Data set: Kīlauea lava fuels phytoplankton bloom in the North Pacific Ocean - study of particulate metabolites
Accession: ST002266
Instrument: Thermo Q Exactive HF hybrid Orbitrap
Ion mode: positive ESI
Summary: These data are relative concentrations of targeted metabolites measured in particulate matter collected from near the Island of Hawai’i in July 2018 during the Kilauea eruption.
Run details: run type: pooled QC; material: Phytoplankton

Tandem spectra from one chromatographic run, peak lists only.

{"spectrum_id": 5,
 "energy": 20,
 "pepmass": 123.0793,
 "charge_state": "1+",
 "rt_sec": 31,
 "m_z": [61.0395,82.0531,83.1110,83.9242,112.9393],
 "height": [26,100,25,25,27]}

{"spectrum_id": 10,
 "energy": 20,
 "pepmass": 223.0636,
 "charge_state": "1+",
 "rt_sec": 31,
 "m_z": [84.9603,110.0090,128.0195,129.0202,146.0299,164.9204,180.9154,180.9600,198.8904,198.9261,198.9778,199.8911,199.9269,203.9313,203.9751,204.8890,204.9293,216.9007,216.9366,217.9015,217.9376,223.0637],
 "height": [22,8,48,6,14,4,5,6,17,100,5,2,31,3,4,4,2,90,79,14,27,8]}

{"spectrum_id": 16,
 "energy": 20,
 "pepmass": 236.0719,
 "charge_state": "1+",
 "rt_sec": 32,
 "m_z": [80.0712,113.9641,135.0300,161.0057,180.1413,192.1129,211.9282,212.8712,212.9400,221.1257,230.8815,230.9501,236.0714],
 "height": [8,18,8,8,9,11,15,21,37,62,34,30,100]}

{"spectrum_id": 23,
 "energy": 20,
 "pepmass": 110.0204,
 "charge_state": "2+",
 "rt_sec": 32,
 "m_z": [67.0549,67.9356,68.0502,68.9433,68.9828,77.9994,79.0548,81.0341,81.0705,82.0144,82.0657,86.9933,87.0046,96.0098,100.0248,105.0037,110.0184,113.9641,118.0352,123.0140,128.0194,220.4560],
 "height": [52,33,17,14,21,10,10,7,30,17,7,52,71,9,73,100,7,17,28,21,11,18]}

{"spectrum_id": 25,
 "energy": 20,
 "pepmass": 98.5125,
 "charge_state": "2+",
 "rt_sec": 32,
 "m_z": [56.9430,56.9655,72.9378,77.9994,86.0069,87.0046,90.9481,96.0098,111.9686,113.9640,131.9743],
 "height": [2,100,4,4,2,46,1,6,1,14,9]}

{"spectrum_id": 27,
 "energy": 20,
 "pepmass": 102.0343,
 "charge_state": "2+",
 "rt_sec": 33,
 "m_z": [55.0550,56.0503,56.0584,56.9656,57.0707,58.0659,59.0499,59.0612,60.0451,60.9584,60.9872,67.5106,70.0133,74.0607,74.0970,76.5158,78.9977,79.0185,83.0498,88.0237,97.0081,120.0239],
 "height": [43,3,2,13,3,2,17,8,6,11,9,3,2,32,3,2,22,15,19,11,100,20]}

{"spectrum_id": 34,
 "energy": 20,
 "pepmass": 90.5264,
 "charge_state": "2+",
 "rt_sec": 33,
 "m_z": [55.9352,56.9656,58.5054,67.5106,70.0133,72.0451,72.9378,75.4967,76.5158,77.9994,79.0185,85.5211,87.0046,87.5062,88.0049,88.0237,96.0098,98.5125,108.9587,113.9640,115.9645,131.9744],
 "height": [1,100,7,31,3,1,9,2,22,4,24,2,61,2,2,18,7,1,5,44,2,24]}

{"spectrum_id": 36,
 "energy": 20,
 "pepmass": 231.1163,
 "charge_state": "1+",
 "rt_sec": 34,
 "m_z": [53.9934,86.0607,224.9320],
 "height": [81,93,100]}

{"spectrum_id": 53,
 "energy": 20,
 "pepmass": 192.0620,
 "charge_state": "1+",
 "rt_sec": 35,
 "m_z": [84.9603,100.0249,110.0091,118.0352,128.0195,129.0199,130.0171,132.9029,138.9865,146.0299,147.9916,151.0353,156.9970,166.0023,168.0507,168.9981,172.9782,176.9800,177.9788,185.9855,186.9842,189.9548],
 "height": [3,4,13,2,100,4,5,5,2,21,10,7,16,3,7,3,2,4,2,23,9,3]}

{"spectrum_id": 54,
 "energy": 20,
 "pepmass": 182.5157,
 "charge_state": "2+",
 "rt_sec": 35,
 "m_z": [117.9908,127.4784,136.0011,136.4836,136.9843,138.9863,141.0066,145.4889,145.9894,147.9916,148.4921,154.4942,156.9969,157.4975,159.0171,159.0502,159.5360,160.0455,179.4764,190.9889,199.9888,218.9838],
 "height": [19,12,17,49,4,22,6,83,6,77,7,9,100,8,7,4,4,4,5,5,10,4]}

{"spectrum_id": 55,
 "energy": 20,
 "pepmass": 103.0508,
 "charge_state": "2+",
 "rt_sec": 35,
 "m_z": [56.9656,58.5054,60.9513,60.9585,60.9961,67.5106,70.0133,71.0298,74.0608,76.5158,79.0185,79.5202,80.0350,84.0120,84.9604,88.0238,88.5170,91.5374,97.0082,100.0249,118.0353,120.0328],
 "height": [100,9,8,56,7,33,12,9,11,17,92,3,22,23,62,49,10,3,5,16,6,47]}

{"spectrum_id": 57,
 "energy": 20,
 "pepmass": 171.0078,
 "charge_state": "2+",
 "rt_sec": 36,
 "m_z": [88.9532,112.0066,127.4784,128.0195,129.0199,130.0170,132.9644,135.4671,136.4836,136.9841,138.9863,141.9697,144.4724,145.4889,145.9894,147.0309,147.9915,148.0275,153.4776,154.4941,156.9969,157.4974],
 "height": [6,4,14,3,16,19,4,4,58,4,11,5,10,100,7,7,39,8,11,13,54,4]}

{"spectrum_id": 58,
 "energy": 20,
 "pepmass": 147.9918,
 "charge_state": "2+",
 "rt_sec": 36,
 "m_z": [64.9280,66.5819,88.9531,105.9542,107.0012,119.0377,123.9646,124.9683,130.0170,137.0477,141.9698,143.0303,143.6578,145.4888,153.4770,154.4941,165.0425,216.1505,217.2717,220.4625,238.4731,266.4342],
 "height": [7,1,2,4,2,2,100,2,2,1,2,1,1,3,1,2,2,1,1,8,1,1]}

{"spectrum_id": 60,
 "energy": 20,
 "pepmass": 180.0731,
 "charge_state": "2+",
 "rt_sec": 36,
 "m_z": [57.0707,82.0144,100.0248,118.0353,128.0195,129.0258,136.4836,138.9863,140.5338,144.4724,145.4889,147.9916,153.4777,156.0506,156.9969,157.0574,166.0624,197.9918,239.0336,240.0350,242.9507,257.0441],
 "height": [26,16,44,14,5,6,9,4,5,9,18,18,11,9,32,5,5,100,51,5,4,25]}

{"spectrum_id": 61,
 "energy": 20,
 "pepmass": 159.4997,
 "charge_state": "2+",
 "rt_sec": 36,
 "m_z": [99.9804,117.9908,123.9592,124.9758,127.4784,132.9645,135.4671,136.0011,136.4836,136.9841,138.9864,141.9697,144.4724,145.4889,145.9893,147.9916,153.4777,154.4942,156.9969,157.4975,166.0021,177.0609],
 "height": [1,6,2,2,10,4,2,3,48,3,4,7,6,100,7,14,8,13,24,2,1,1]}

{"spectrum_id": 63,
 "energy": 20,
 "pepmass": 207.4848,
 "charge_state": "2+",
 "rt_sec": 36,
 "m_z": [84.9603,128.0195,171.9880,172.4863,174.9890,181.9658,183.4961,183.9748,183.9942,184.4685,184.4948,189.9545,193.4738,193.9743,201.9849,202.4791,205.4574,213.4460,214.4626,222.4512,242.9506,265.9666],
 "height": [20,10,10,13,8,10,39,17,41,23,14,13,100,17,26,24,10,8,7,8,7,10]}

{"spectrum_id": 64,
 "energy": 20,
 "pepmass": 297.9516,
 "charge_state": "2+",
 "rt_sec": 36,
 "m_z": [233.9586,234.4590,234.9575,242.9639,243.4644,243.9630,264.9282,265.2620,265.5941,267.2749,270.9315,272.6002,282.9418,283.4425,283.9411,284.4417,291.9474,292.4481,292.9465,541.8616,542.8625,543.8597],
 "height": [21,17,16,100,60,69,24,14,21,20,15,19,86,62,79,15,20,15,20,58,40,49]}

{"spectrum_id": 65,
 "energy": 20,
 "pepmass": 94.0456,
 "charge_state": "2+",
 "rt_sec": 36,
 "m_z": [62.0246,71.0298,80.0350,82.0144,82.5377,100.0248],
 "height": [7,100,26,3,2,3]}

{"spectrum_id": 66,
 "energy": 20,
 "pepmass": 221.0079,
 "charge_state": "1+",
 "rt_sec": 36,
 "m_z": [100.0248,156.9283,156.9650,159.9927,161.9706,168.9981,172.9427,174.9388,179.9812,194.9729,196.9931,197.9918,202.9972,205.9577,208.9765,209.9752,214.9648,216.0024,217.9639,217.9812,221.0077],
 "height": [1,1,1,1,2,2,1,2,78,1,3,100,19,3,9,3,1,3,5,2,15]}

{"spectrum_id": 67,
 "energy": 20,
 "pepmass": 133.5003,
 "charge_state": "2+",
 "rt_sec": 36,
 "m_z": [53.0393,88.5169,92.9502,95.0496,100.0249,101.0383,104.9082,105.0704,119.4897,119.8952,125.9923,128.4949,128.9956,137.5001,138.0005,138.9991,139.4974,140.0029,149.0081,150.5075,150.9135,222.6154],
 "height": [3,8,5,7,8,5,34,10,8,9,4,33,4,100,7,9,5,12,21,4,8,5]}

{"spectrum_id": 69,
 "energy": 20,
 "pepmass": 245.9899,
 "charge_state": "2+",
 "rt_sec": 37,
 "m_z": [173.9902,179.4763,180.9821,181.9784,182.9956,198.9928,199.9888,204.9940,219.4546,219.9550,220.4530,221.9584,221.9833,222.9734,228.4598,239.9688,242.9638,257.9793,258.9282,378.8647,396.8756,419.8914],
 "height": [20,53,27,31,89,33,40,19,62,20,20,24,20,33,33,100,25,34,22,25,42,29]}

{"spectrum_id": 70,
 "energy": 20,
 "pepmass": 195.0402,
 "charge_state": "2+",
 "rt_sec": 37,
 "m_z": [130.0170,130.9976,140.0028,140.5033,142.5056,149.0082,149.5087,151.5108,152.0115,160.5161,161.0167,162.4822,171.4876,171.9880,172.4861,173.9903,174.4906,179.9768,180.4750,182.9956,183.4961,183.9943],
 "height": [7,15,57,10,14,100,17,53,8,52,8,4,23,10,6,8,4,7,10,29,12,8]}

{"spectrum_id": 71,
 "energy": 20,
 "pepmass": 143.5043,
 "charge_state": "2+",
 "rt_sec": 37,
 "m_z": [88.5170,100.0249,119.4897,128.4950,128.9954,129.4935,130.9976,131.4981,131.9961,137.5002,138.0006,138.4987,138.9988,140.0029,140.5033,141.0013,146.4874,146.5054,149.0082,149.5087,150.0067,150.5078],
 "height": [2,3,5,23,6,6,8,3,3,77,25,26,1,38,14,13,4,2,100,35,37,2]}

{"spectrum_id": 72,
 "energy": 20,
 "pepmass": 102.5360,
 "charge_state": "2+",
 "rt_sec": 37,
 "m_z": [56.9656,58.5054,60.9584,60.9961,67.5106,70.0133,71.0299,72.0286,74.0608,76.5158,78.5295,79.0185,79.5202,80.0351,84.0120,84.9603,88.0237,88.5170,88.5254,97.0289,100.0247,120.0328],
 "height": [100,12,46,6,30,19,2,2,10,19,2,90,5,3,34,6,64,10,3,6,5,21]}

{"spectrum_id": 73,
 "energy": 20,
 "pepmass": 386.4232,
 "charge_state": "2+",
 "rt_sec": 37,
 "m_z": [339.3916,339.8921,340.3907,340.8907,347.8991,348.3969,348.8974,349.3959,349.8964,350.8996,351.4001,351.8985,352.3986,353.5692,353.9008,359.9055,360.4056,360.9039,361.4034,365.6263,403.9140,404.9150],
 "height": [90,62,78,19,11,100,64,88,22,60,46,59,17,10,13,32,24,35,11,14,57,11]}

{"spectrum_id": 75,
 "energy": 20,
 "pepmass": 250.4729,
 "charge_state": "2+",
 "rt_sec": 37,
 "m_z": [204.4402,209.9753,213.4460,215.9487,217.8370,222.4513,224.9539,225.4550,227.0073,227.4435,231.4567,233.9594,236.0350,242.9646,244.9479,246.9525,247.4512,258.4608,258.9596,262.9586,267.9638,285.9744],
 "height": [8,6,54,20,7,56,100,9,6,6,14,58,6,7,22,11,10,6,6,7,64,10]}

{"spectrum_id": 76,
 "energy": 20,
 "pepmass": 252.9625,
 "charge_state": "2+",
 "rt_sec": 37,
 "m_z": [209.4771,209.9754,210.4754,216.9653,217.4658,217.9638,218.3066,218.4378,226.4707,226.9505,226.9689,227.4432,229.0228,229.4703,235.9563,236.4485,239.4447,248.4501,269.9604,394.8416,412.8529,430.8639],
 "height": [47,49,14,17,58,63,22,19,21,27,28,67,100,20,13,14,34,26,17,16,46,45]}

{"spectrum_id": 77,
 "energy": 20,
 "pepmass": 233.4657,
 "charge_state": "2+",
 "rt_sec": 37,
 "m_z": [170.4710,179.4763,188.4815,190.9842,205.4573,209.4770,209.9753,210.4755,212.4779,218.4646,218.9624,219.4545,220.9850,221.4832,221.9836,228.4597,378.8650,396.8754,412.8529,414.8854,419.8912,430.8635],
 "height": [27,100,19,23,17,57,66,18,15,33,29,70,53,66,17,25,22,70,19,39,29,19]}

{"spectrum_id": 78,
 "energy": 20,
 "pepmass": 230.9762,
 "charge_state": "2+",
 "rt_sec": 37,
 "m_z": [64.0165,179.4764,196.4519,204.4408,205.4573,207.9600,210.9434,213.4460,213.9467,214.4446,214.4626,216.9652,217.4659,219.4547,222.4513,222.9518,223.4498,224.9539,225.9704,233.9594,412.8531,430.8640],
 "height": [14,5,7,9,38,17,6,46,8,10,18,100,15,6,38,7,8,11,25,5,7,6]}

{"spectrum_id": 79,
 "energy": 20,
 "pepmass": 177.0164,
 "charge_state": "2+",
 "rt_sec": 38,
 "m_z": [114.0222,131.9961,132.4966,132.9945,140.0029,141.0013,141.5018,141.9998,144.4724,149.0082,150.0067,150.5072,151.0051,151.5047,153.0098,153.4776,153.5074,162.0151,162.5130,171.4876,242.9507,265.9666],
 "height": [5,5,11,8,5,22,53,30,6,8,40,100,53,3,7,7,3,7,4,4,5,9]}

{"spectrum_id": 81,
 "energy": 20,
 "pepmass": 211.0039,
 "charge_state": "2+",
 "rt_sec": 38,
 "m_z": [128.0195,141.0006,159.9930,165.4790,168.9981,176.4797,179.4762,185.4850,185.9854,187.9878,194.4904,196.9930,197.4937,205.4574,205.9579,208.9765,214.4625,215.3206,216.9653,217.9817,220.4846,265.9667],
 "height": [17,14,16,13,38,14,13,100,22,16,15,68,14,57,15,99,45,18,21,19,13,12]}

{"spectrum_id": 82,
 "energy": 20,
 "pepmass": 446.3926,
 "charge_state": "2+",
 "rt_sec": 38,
 "m_z": [215.6442,399.3600,399.8610,400.3576,400.8584,404.8063,408.3652,408.8657,409.3641,409.8643,410.8945,411.3934,417.3712,418.3707,418.8331,419.8737,420.3730,420.8725,422.8316,422.8655,436.8432,440.8148],
 "height": [11,25,17,27,8,13,86,64,98,33,8,8,8,8,100,16,14,19,9,12,37,10]}

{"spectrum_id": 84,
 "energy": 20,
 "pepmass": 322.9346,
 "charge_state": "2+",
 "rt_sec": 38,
 "m_z": [64.0165,237.9718,255.9822,260.9878,276.9333,280.8859,285.9389,287.4117,287.9122,288.4108,288.4414,296.4169,296.9176,297.4156,298.8585,298.8965,299.9180,317.9285,334.9051,335.9390,339.9103,340.9444],
 "height": [10,24,9,10,17,45,10,26,9,11,12,26,11,14,16,35,18,86,9,100,10,10]}

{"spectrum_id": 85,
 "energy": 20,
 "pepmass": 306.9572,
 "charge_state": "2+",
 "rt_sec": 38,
 "m_z": [164.9207,242.9641,243.4645,243.9631,280.4220,282.8826,282.9418,283.4425,283.9412,284.4414,289.4272,289.9272,290.4254,291.9297,291.9474,292.4480,292.9466,300.8931,300.9348,541.8621,542.8633,543.8596],
 "height": [98,27,15,16,35,100,85,60,78,17,51,19,13,16,28,27,30,96,16,21,12,17]}

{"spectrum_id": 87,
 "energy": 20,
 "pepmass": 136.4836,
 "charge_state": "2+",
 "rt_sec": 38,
 "m_z": [53.5112,56.9656,58.9540,75.5318,84.1599,99.9801,100.0247,105.1959,107.6934,108.0533,113.0091,117.9908,128.7088,131.0193,132.0509,139.2522,147.4346,164.3538,184.8039,206.7847,216.2914,216.3049],
 "height": [9,20,9,8,9,11,11,8,8,9,11,50,8,41,16,8,7,8,9,8,100,48]}

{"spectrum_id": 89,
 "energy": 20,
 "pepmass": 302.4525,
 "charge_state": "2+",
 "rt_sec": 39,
 "m_z": [219.8800,256.8956,274.9057,276.9339,277.4338,277.9324,279.4229,280.4533,280.8859,280.9529,284.8580,285.9387,286.9377,288.4282,288.8959,289.4267,290.9315,291.4326,291.9300,292.9160,298.8962,320.8781],
 "height": [8,21,54,20,11,15,9,32,100,9,28,18,10,10,7,9,13,9,8,20,82,18]}

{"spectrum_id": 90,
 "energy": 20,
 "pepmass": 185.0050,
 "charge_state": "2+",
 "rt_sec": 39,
 "m_z": [80.9485,84.9604,101.9776,119.9880,120.9884,125.9866,137.9984,138.9987,140.5034,141.0013,143.0037,143.9969,149.0083,149.5087,150.0066,152.0115,152.5093,158.9934,161.0143,161.5146,162.0157,214.7603],
 "height": [7,11,24,100,7,4,72,7,5,6,26,3,6,18,20,3,3,3,34,5,4,13]}

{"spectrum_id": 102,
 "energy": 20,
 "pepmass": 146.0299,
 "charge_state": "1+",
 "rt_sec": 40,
 "m_z": [50.6416,51.8416,66.5407,67.1796,88.3629,102.3395,103.5889,121.9852,139.9957,144.4927],
 "height": [25,22,25,24,22,24,26,100,50,25]}

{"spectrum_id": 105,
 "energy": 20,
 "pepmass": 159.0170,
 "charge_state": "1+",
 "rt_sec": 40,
 "m_z": [58.9542,64.0166,76.9287,99.9804,117.9908,136.0011,141.0065,154.0118,159.0171],
 "height": [2,2,2,12,100,100,7,2,11]}

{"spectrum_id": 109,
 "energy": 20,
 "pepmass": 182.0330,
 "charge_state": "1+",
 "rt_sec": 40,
 "m_z": [82.9454,99.9803,117.9907,136.0011,141.0065,159.0171],
 "height": [2,14,100,96,32,36]}

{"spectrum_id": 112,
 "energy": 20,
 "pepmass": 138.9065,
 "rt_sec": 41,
 "m_z": [80.9485],
 "height": [100]}

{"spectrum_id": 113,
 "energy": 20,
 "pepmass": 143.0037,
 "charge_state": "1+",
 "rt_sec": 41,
 "m_z": [58.9541,59.9549,60.9512,82.9455,100.9810,101.9775,117.9908,118.9913,119.9879,136.0011,137.0018,137.9983,143.0036],
 "height": [2,4,12,13,3,12,4,20,95,5,22,100,1]}

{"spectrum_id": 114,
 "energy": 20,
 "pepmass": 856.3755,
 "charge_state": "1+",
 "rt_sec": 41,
 "m_z": [80.9485,82.9455,96.9223,98.9195,112.8960,254.8237,256.8211,292.7853,350.7442,352.7407,408.7025,410.6982,412.6956,446.6710,448.6669,468.6587,562.5852,564.5831,566.5779,622.5405,624.5398,682.4981],
 "height": [100,26,62,22,13,10,11,13,12,14,16,20,9,13,16,12,14,33,17,13,12,10]}

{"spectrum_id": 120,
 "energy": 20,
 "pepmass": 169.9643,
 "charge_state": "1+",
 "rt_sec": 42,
 "m_z": [82.0143,86.9563,86.9934,100.0248,105.0037,110.0091,111.0099,118.0352,128.0194,129.0199,136.0455,146.0299,147.0306,151.0353,152.0318,164.0404],
 "height": [1,1,2,5,2,13,1,4,100,11,2,34,5,3,1,4]}

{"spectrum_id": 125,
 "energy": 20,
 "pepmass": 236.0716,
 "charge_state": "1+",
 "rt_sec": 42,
 "m_z": [80.9485,82.9455,98.9194,106.9510,166.9165,211.9527,212.9492,221.0087,229.9239,236.0716],
 "height": [100,31,21,1,2,3,3,3,1,45]}

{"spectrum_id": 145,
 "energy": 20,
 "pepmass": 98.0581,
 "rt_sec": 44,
 "m_z": [56.0503,56.9656,68.0502,83.0348,98.0581],
 "height": [1,100,3,13,69]}

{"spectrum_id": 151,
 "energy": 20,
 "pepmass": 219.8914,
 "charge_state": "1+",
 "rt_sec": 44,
 "m_z": [80.9485,82.9455,90.0555,90.9772,95.0496,141.0006,144.1021,148.0604,150.9324,158.9640,162.0501,172.9427,178.8644,190.9531,195.9587,196.8757,196.8932,200.9730,213.9548,213.9689,214.9035],
 "height": [12,100,2,35,2,11,1,5,3,1,1,2,1,1,2,1,2,2,2,2,7]}

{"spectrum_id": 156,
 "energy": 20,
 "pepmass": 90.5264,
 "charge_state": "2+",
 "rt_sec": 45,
 "m_z": [56.9656,58.5054,67.5106,70.0133,71.0297,72.0815,76.5158,78.0376,79.0185,85.5210,87.0047,88.0237,97.0290,100.0248,113.9640,118.0353],
 "height": [100,7,33,3,2,1,20,1,31,2,2,17,1,4,1,1]}

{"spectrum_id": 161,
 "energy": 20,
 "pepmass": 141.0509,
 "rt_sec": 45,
 "m_z": [53.0394,58.9541,74.0971,76.9646,80.9485,82.9455,95.0497,97.0766,99.9804,100.0249,105.0451,117.9908,136.0011],
 "height": [2,15,3,1,9,9,4,2,21,1,1,100,68]}

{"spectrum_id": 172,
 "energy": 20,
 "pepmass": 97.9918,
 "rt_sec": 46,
 "m_z": [56.9655,68.0502,69.0454],
 "height": [100,1,2]}

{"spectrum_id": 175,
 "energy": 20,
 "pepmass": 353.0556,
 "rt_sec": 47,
 "m_z": [80.9485,82.9455,96.9223,140.0499,141.0470,164.9206,196.8651,198.8622,234.8263,236.8235,252.8369,254.8339,284.8487,292.7847,294.7819,294.8784,353.0554],
 "height": [52,23,1,3,100,2,1,2,5,5,3,3,2,7,16,2,43]}

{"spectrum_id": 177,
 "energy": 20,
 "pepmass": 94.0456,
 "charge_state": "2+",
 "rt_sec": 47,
 "m_z": [62.0245,71.0298,71.5299,75.9955,80.0350,82.0144,82.5377,100.0248,118.0353],
 "height": [4,100,1,4,29,1,3,4,1]}

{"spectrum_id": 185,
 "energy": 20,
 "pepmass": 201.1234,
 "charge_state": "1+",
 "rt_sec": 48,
 "m_z": [62.9824,80.9485,82.9455,158.9642,177.0610,183.1128,186.1000,201.1233],
 "height": [1,17,15,1,1,1,6,100]}

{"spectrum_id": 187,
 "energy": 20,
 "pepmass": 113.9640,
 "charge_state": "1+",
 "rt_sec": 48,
 "m_z": [55.0550,57.0343,60.0451,67.0549,69.0705,70.0658,71.0134,71.0498,71.9409,72.0815,72.9378,73.0654,79.0549,86.0606,90.9482,95.0496,95.0608,95.0860,96.0813,107.0011,108.9587,113.9640],
 "height": [2,3,3,5,2,6,2,6,4,6,100,1,3,2,38,5,2,3,9,1,5,17]}

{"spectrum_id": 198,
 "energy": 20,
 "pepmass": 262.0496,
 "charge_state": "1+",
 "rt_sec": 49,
 "m_z": [64.0165,80.9485,82.9455,127.0327,140.9036,142.9008,196.8932,200.8591,200.9749,202.8565,214.9034,215.9044,216.0173,218.9885,221.0229,232.9143,233.9149,237.9198,239.0335,255.9305,257.0441,262.0499],
 "height": [1,19,31,2,6,5,2,5,1,2,13,2,1,6,3,8,2,9,100,2,55,2]}

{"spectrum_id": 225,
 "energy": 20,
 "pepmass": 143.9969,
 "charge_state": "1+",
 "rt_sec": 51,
 "m_z": [55.0549,58.0659,60.9512,61.9519,82.9454,83.0496,84.0812,84.9603,88.0763,95.0496,97.0652,97.0765,97.1017,101.0712,101.9776,102.0553,102.9707,119.9879,120.0240,120.9882,137.9983,138.9988],
 "height": [2,4,14,2,2,2,4,14,3,3,3,24,3,3,12,3,2,93,6,8,100,9]}

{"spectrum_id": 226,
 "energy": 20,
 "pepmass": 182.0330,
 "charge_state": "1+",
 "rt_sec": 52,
 "m_z": [57.0706,95.0496,99.9803,101.1079,111.9687,117.0549,117.9907,121.0682,121.1013,136.0011,139.0296,140.0455,141.0065,147.9914,149.0993,154.0347,156.9968,158.0555,159.0171,159.0510,163.1116,182.0300],
 "height": [11,3,16,2,3,3,93,5,3,100,2,3,31,2,12,2,3,3,42,2,2,2]}

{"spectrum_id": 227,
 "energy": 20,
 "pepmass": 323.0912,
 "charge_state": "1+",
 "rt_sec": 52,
 "m_z": [80.9485,82.9455,96.9221,138.9060,164.9206,180.8946,196.8656,254.8837,262.2331,282.0654,294.9326,298.9643,299.0013,300.0751,302.8672,304.8653,318.0855],
 "height": [54,19,12,3,5,25,3,3,2,2,4,2,8,63,7,7,100]}

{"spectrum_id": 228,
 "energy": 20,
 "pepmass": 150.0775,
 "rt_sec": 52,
 "m_z": [89.9403,90.9038,107.9508,121.0287,122.0194,125.9610,130.9666,131.0493,131.9299,132.0038,150.0775],
 "height": [3,2,2,2,2,1,3,1,3,2,100]}

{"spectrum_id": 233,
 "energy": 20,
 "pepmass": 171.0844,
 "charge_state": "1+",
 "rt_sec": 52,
 "m_z": [153.0738,171.0844],
 "height": [100,11]}

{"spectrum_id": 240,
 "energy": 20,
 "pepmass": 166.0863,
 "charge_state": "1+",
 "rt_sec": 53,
 "m_z": [107.0732,166.0862],
 "height": [1,100]}

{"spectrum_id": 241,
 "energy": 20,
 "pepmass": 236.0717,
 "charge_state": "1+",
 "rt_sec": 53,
 "m_z": [60.0815,80.9485,82.9455,86.0969,104.9375,113.9639,131.9740,159.0111,166.9158,177.0219,177.0627,194.9249,211.9531,212.8909,212.9395,212.9497,216.9504,218.0577,229.9238,230.9244,230.9501,236.0716],
 "height": [2,40,10,1,1,3,1,2,1,2,2,2,6,3,3,5,2,2,2,2,2,100]}

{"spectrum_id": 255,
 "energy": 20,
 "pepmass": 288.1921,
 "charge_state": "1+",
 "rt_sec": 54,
 "m_z": [80.9483,82.9454,122.0712,164.9207,175.1184,200.9292,201.9299,258.9274,265.0015,269.1253,288.1907],
 "height": [1,1,1,1,1,4,1,1,1,2,100]}
